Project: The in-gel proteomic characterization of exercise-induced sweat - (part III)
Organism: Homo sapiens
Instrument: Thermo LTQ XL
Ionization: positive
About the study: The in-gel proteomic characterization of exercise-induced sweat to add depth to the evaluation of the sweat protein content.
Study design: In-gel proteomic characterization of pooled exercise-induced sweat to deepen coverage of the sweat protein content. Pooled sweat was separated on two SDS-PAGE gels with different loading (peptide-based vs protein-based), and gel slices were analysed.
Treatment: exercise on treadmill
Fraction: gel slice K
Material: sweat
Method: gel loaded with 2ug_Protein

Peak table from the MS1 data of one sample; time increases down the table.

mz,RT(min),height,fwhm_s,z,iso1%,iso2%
927.816,56.30,9.9e3,31,-,-,-
923.489,56.30,6.2e3,74,-,-,-
930.149,56.70,2.7e3,39,-,-,-
613.888,56.70,2.4e3,43,-,-,-
491.051,56.70,1.9e3,95,-,-,-
558.419,56.80,2.7e4,46,1,26,-
607.401,56.80,5.6e3,53,-,-,-
585.419,56.80,2.9e3,40,-,-,-
686.467,56.86,2.5e4,27,1,44,-
668.456,56.86,7.2e3,19,-,-,-
579.348,56.86,4.0e3,46,-,-,-
1113.178,56.86,3.4e3,43,-,-,-
560.870,56.86,2.2e3,54,-,-,-
930.484,56.99,4.1e3,55,-,-,-
928.150,56.99,3.8e3,54,-,-,-
405.917,56.99,2.8e3,71,-,-,-
536.952,56.99,2.1e3,57,-,-,-
376.898,57.12,2.4e3,118,-,-,-
358.064,57.12,2.1e3,59,-,-,-
483.932,57.25,4.6e3,124,-,-,-
424.895,57.25,3.7e3,79,-,-,-
419.993,57.36,2.8e3,141,-,-,-
816.210,57.36,2.8e3,75,-,-,-
430.912,57.36,2.4e3,44,-,-,-
923.688,57.46,5.4e3,44,-,-,-
593.155,57.46,2.9e3,108,-,-,-
824.443,57.72,8.6e3,59,2,69,-
767.900,57.72,7.4e3,52,-,-,-
930.313,57.72,4.0e3,93,-,-,-
709.866,57.72,2.7e3,67,-,-,-
704.871,57.85,4.0e4,46,2,59,-
798.372,57.85,1.1e4,59,-,-,-
909.493,57.85,7.2e3,31,-,-,-
712.249,57.85,6.1e3,60,-,-,-
451.228,57.85,2.5e3,38,-,-,-
939.159,57.98,3.9e4,38,3,182,-
561.359,57.98,3.0e4,31,1,29,-
704.620,57.98,2.4e4,66,2,132,-
874.477,57.98,7.9e3,39,-,-,-
708.869,57.98,7.4e3,39,2,53,-
